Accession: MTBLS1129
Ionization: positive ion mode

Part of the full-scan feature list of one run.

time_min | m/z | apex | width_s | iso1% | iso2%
3.46 | 502.241 | 4.7e3 | 2 | 48 | -
3.46 | 818.452 | 4.4e3 | 2 | 50 | -
3.47 | 760.913 | 1.5e4 | 2 | - | -
3.47 | 760.410 | 8.8e3 | 2 | - | -
3.47 | 761.156 | 8.2e3 | 2 | - | -
3.47 | 834.993 | 1.2e4 | 3 | - | -
3.47 | 648.543 | 4.6e3 | 2 | - | -
3.48 | 304.247 | 1.1e4 | 2 | - | -
3.48 | 835.159 | 1.0e4 | 3 | - | -
3.48 | 646.203 | 5.2e3 | 2 | - | -
3.48 | 229.139 | 4.8e3 | 17 | - | -
3.48 | 470.216 | 3.6e4 | 2 | 23 | 5
3.48 | 904.493 | 7.6e3 | 4 | - | -
3.48 | 654.857 | 6.4e3 | 2 | 80 | -
3.48 | 835.312 | 5.2e3 | 4 | - | -
3.48 | 646.060 | 4.7e3 | 2 | - | -
3.49 | 359.105 | 7.6e3 | 2 | - | -
3.49 | 218.151 | 5.7e3 | 5 | - | -
3.50 | 331.207 | 1.0e4 | 4 | 18 | -
3.51 | 484.454 | 2.9e4 | 2 | - | -
3.51 | 308.199 | 1.1e4 | 2 | - | -
3.51 | 646.340 | 5.8e3 | 4 | - | -
3.51 | 98.985 | 5.4e3 | 3 | - | -
3.51 | 646.093 | 5.3e3 | 2 | - | -
3.52 | 316.052 | 2.2e4 | 2 | - | -
3.52 | 188.916 | 1.6e4 | 2 | - | -
3.52 | 318.874 | 1.4e4 | 2 | - | -
3.52 | 231.907 | 1.2e4 | 28 | - | -
3.52 | 273.953 | 9.4e3 | 17 | - | -
3.52 | 239.966 | 8.7e3 | 21 | - | -
3.52 | 506.214 | 7.9e3 | 2 | - | -
3.52 | 115.053 | 4.8e3 | 3 | - | -
3.53 | 272.933 | 9.1e3 | 44 | - | -
3.53 | 622.923 | 6.6e3 | 2 | - | -
3.54 | 488.228 | 1.8e4 | 2 | - | -
3.54 | 623.127 | 5.3e3 | 2 | - | -
3.54 | 171.148 | 1.7e4 | 3 | - | -
3.54 | 502.241 | 9.4e3 | 2 | - | -
3.55 | 712.047 | 2.1e4 | 2 | 103 | -
3.55 | 857.457 | 7.4e3 | 3 | - | -
3.55 | 236.999 | 7.0e3 | 4 | - | -
3.55 | 140.142 | 6.3e3 | 2 | - | -
3.56 | 847.959 | 3.3e4 | 2 | 63 | -
3.56 | 848.210 | 3.0e4 | 2 | - | -
3.56 | 678.976 | 2.4e4 | 2 | - | -
3.56 | 678.370 | 2.3e4 | 2 | 26 | -
3.56 | 847.708 | 1.7e4 | 2 | 60 | -
3.56 | 686.361 | 1.2e4 | 2 | - | -
3.56 | 679.178 | 1.2e4 | 1 | - | -
3.56 | 686.162 | 1.2e4 | 2 | - | -
3.56 | 272.936 | 8.2e3 | 2 | - | -
3.56 | 686.559 | 7.7e3 | 2 | - | -
3.56 | 857.444 | 7.2e3 | 3 | - | -
3.56 | 689.874 | 5.4e3 | 2 | 64 | -
3.56 | 685.967 | 5.4e3 | 3 | 47 | -
3.56 | 815.439 | 4.7e3 | 3 | - | -
3.56 | 572.141 | 4.4e3 | 2 | - | -
3.56 | 255.945 | 1.3e4 | 2 | - | -
3.56 | 689.884 | 5.7e3 | 2 | - | -
3.56 | 690.131 | 5.2e3 | 2 | - | -
3.56 | 857.199 | 4.8e3 | 2 | 65 | -
3.56 | 686.760 | 4.6e3 | 2 | - | -
3.57 | 126.989 | 5.4e3 | 5 | - | -
3.58 | 599.071 | 5.4e3 | 2 | - | -
3.58 | 598.822 | 4.4e3 | 2 | 95 | -
3.58 | 218.151 | 5.5e3 | 8 | - | -
3.59 | 218.974 | 5.0e3 | 15 | - | -
3.60 | 199.187 | 5.1e3 | 129 | - | -
3.60 | 760.915 | 6.3e3 | 2 | - | -
3.60 | 695.882 | 6.0e3 | 2 | - | -
3.61 | 607.801 | 1.0e4 | 2 | - | -
3.61 | 236.164 | 6.1e3 | 6 | - | -
3.61 | 716.383 | 5.4e3 | 3 | - | -
3.61 | 607.549 | 1.4e4 | 2 | 42 | -
3.61 | 703.572 | 7.2e3 | 15 | - | -
3.61 | 809.396 | 7.0e3 | 1 | 111 | -
3.61 | 290.945 | 5.2e3 | 25 | - | -
3.62 | 502.243 | 3.2e4 | 2 | 27 | -
3.62 | 295.048 | 4.7e3 | 3 | - | -
3.62 | 149.058 | 1.5e4 | 3 | - | -
3.62 | 199.129 | 6.9e3 | 1 | - | -
3.62 | 488.224 | 4.6e3 | 2 | - | -
3.62 | 217.104 | 4.4e3 | 2 | - | -
3.63 | 861.427 | 2.4e4 | 2 | 63 | -
3.63 | 656.315 | 1.3e4 | 2 | - | -
3.63 | 525.047 | 1.1e4 | 2 | - | -
3.63 | 525.252 | 1.0e4 | 3 | - | -
3.63 | 862.764 | 7.8e3 | 3 | - | -
3.63 | 874.075 | 5.2e3 | 2 | 124 | -
3.63 | 869.085 | 4.6e3 | 2 | - | -
3.63 | 862.092 | 2.8e4 | 2 | - | -
3.63 | 525.057 | 1.2e4 | 2 | - | -
3.63 | 655.811 | 9.2e3 | 2 | 32 | -
3.63 | 524.851 | 8.8e3 | 2 | - | -
3.63 | 312.150 | 5.9e3 | 2 | - | -
3.63 | 525.452 | 5.7e3 | 2 | - | -
3.64 | 279.089 | 9.0e3 | 2 | - | -
3.65 | 788.932 | 1.6e4 | 2 | 48 | -
3.65 | 789.182 | 1.4e4 | 2 | - | -
3.65 | 788.679 | 7.8e3 | 2 | 55 | -
3.65 | 371.265 | 5.9e3 | 23 | 47 | -
3.65 | 234.206 | 4.7e3 | 2 | - | -
3.65 | 768.422 | 1.6e4 | 3 | 14 | -
3.65 | 921.902 | 1.3e4 | 3 | - | -
3.65 | 922.104 | 1.2e4 | 2 | - | -
3.65 | 921.706 | 1.0e4 | 3 | 22 | -
3.65 | 922.301 | 7.2e3 | 2 | - | -
3.65 | 768.087 | 5.4e3 | 3 | - | -
3.65 | 922.515 | 4.6e3 | 3 | - | -
3.66 | 255.942 | 1.3e4 | 35 | - | -
3.66 | 768.257 | 1.2e4 | 3 | 116 | -
3.66 | 921.697 | 8.8e3 | 4 | 26 | -
3.66 | 922.310 | 7.2e3 | 2 | - | -
3.66 | 331.201 | 5.2e3 | 2 | - | -
3.66 | 768.758 | 1.0e4 | 2 | - | -
3.66 | 141.000 | 9.6e3 | 11 | - | -
3.67 | 236.999 | 6.3e3 | 10 | - | -
3.67 | 688.043 | 4.9e3 | 2 | 138 | -
3.68 | 892.065 | 8.3e3 | 3 | - | -
3.68 | 747.405 | 5.5e3 | 3 | - | -
3.68 | 917.289 | 5.3e3 | 3 | - | -
3.68 | 917.080 | 5.1e3 | 3 | - | -
3.68 | 889.274 | 5.1e3 | 2 | - | -
3.68 | 711.395 | 5.0e3 | 2 | 76 | -
3.68 | 764.585 | 4.8e3 | 4 | - | -
3.68 | 637.766 | 4.4e3 | 2 | - | -
3.68 | 737.735 | 3.6e4 | 3 | - | -
3.68 | 885.080 | 3.6e4 | 2 | - | -
3.68 | 737.069 | 2.1e4 | 2 | 48 | -
3.68 | 884.279 | 1.9e4 | 2 | 90 | -
3.68 | 743.724 | 1.6e4 | 2 | - | -
3.68 | 892.272 | 1.3e4 | 1 | - | -
3.68 | 743.560 | 1.2e4 | 2 | 102 | -
3.68 | 892.469 | 1.0e4 | 2 | - | -
3.68 | 744.056 | 8.9e3 | 2 | - | -
3.68 | 892.671 | 7.1e3 | 3 | - | -
3.68 | 764.409 | 6.0e3 | 3 | 74 | -
3.68 | 637.625 | 5.5e3 | 2 | - | -
3.68 | 889.074 | 5.5e3 | 2 | - | -
3.68 | 747.214 | 4.8e3 | 2 | - | -
3.68 | 637.481 | 4.6e3 | 3 | - | -
3.68 | 632.346 | 4.5e3 | 2 | - | -
3.68 | 740.898 | 4.4e3 | 2 | 106 | -
3.69 | 547.785 | 6.8e3 | 2 | 69 | -
3.69 | 741.065 | 6.2e3 | 2 | 75 | -
3.70 | 126.989 | 5.0e3 | 2 | - | -
3.71 | 726.644 | 9.9e3 | 2 | 53 | -
3.71 | 726.898 | 8.7e3 | 2 | - | -
3.71 | 726.391 | 5.7e3 | 2 | 57 | -
3.71 | 147.034 | 5.4e3 | 74 | - | -
3.72 | 814.842 | 1.3e4 | 2 | - | -
3.72 | 126.994 | 5.2e3 | 6 | - | -
3.72 | 815.438 | 4.8e3 | 3 | - | -
3.73 | 815.040 | 9.0e3 | 2 | - | -
3.73 | 815.240 | 6.9e3 | 2 | - | -
3.73 | 141.069 | 2.5e4 | 2 | 10 | -
3.73 | 294.184 | 2.3e4 | 2 | 26 | -
3.74 | 337.225 | 6.7e3 | 2 | - | -
3.74 | 177.951 | 6.2e3 | 65 | - | -
3.74 | 218.974 | 4.4e3 | 4 | - | -
3.75 | 764.079 | 4.5e3 | 2 | 169 | -
3.76 | 837.456 | 1.6e4 | 2 | - | -
3.76 | 837.657 | 1.4e4 | 2 | - | -
3.76 | 837.250 | 1.3e4 | 2 | - | -
3.76 | 837.055 | 5.6e3 | 2 | - | -
3.76 | 837.857 | 8.3e3 | 2 | - | -
3.76 | 907.892 | 5.2e3 | 2 | - | -
3.77 | 853.463 | 1.4e4 | 2 | - | -
3.77 | 853.259 | 1.1e4 | 2 | - | -
3.77 | 893.241 | 1.0e4 | 2 | - | -
3.77 | 946.502 | 9.0e3 | 3 | - | -
3.77 | 767.909 | 8.9e3 | 3 | - | -
3.77 | 788.925 | 8.4e3 | 2 | 86 | -
3.77 | 747.408 | 7.5e3 | 2 | - | -
3.77 | 946.298 | 6.6e3 | 2 | - | -
3.77 | 780.554 | 5.6e3 | 8 | 43 | -
3.77 | 868.225 | 5.2e3 | 3 | - | -
3.77 | 717.710 | 4.9e3 | 2 | 68 | -
3.77 | 908.095 | 4.8e3 | 2 | - | -
3.77 | 747.815 | 4.6e3 | 3 | - | -
3.77 | 926.474 | 4.4e3 | 3 | - | -
3.77 | 768.236 | 3.4e4 | 2 | 70 | -
3.77 | 768.075 | 3.0e4 | 2 | 106 | -
3.77 | 921.882 | 2.7e4 | 2 | - | -
3.77 | 921.682 | 2.5e4 | 2 | 13 | -
3.77 | 921.482 | 1.8e4 | 2 | 28 | -
3.77 | 765.571 | 1.5e4 | 2 | - | -
3.77 | 658.636 | 1.5e4 | 2 | - | -
3.77 | 922.082 | 1.5e4 | 2 | - | -
3.77 | 658.783 | 1.2e4 | 2 | - | -
3.77 | 918.491 | 1.2e4 | 2 | - | -
3.77 | 658.920 | 1.1e4 | 3 | - | -
3.77 | 922.284 | 1.0e4 | 2 | - | -
3.77 | 765.414 | 1.0e4 | 3 | 142 | -
3.77 | 918.685 | 1.0e4 | 2 | - | -
3.77 | 893.001 | 9.9e3 | 3 | 71 | -
3.77 | 653.215 | 9.4e3 | 2 | - | -
3.77 | 918.284 | 8.7e3 | 2 | - | -
3.77 | 773.164 | 8.6e3 | 2 | 62 | -
3.77 | 946.707 | 8.4e3 | 3 | - | -
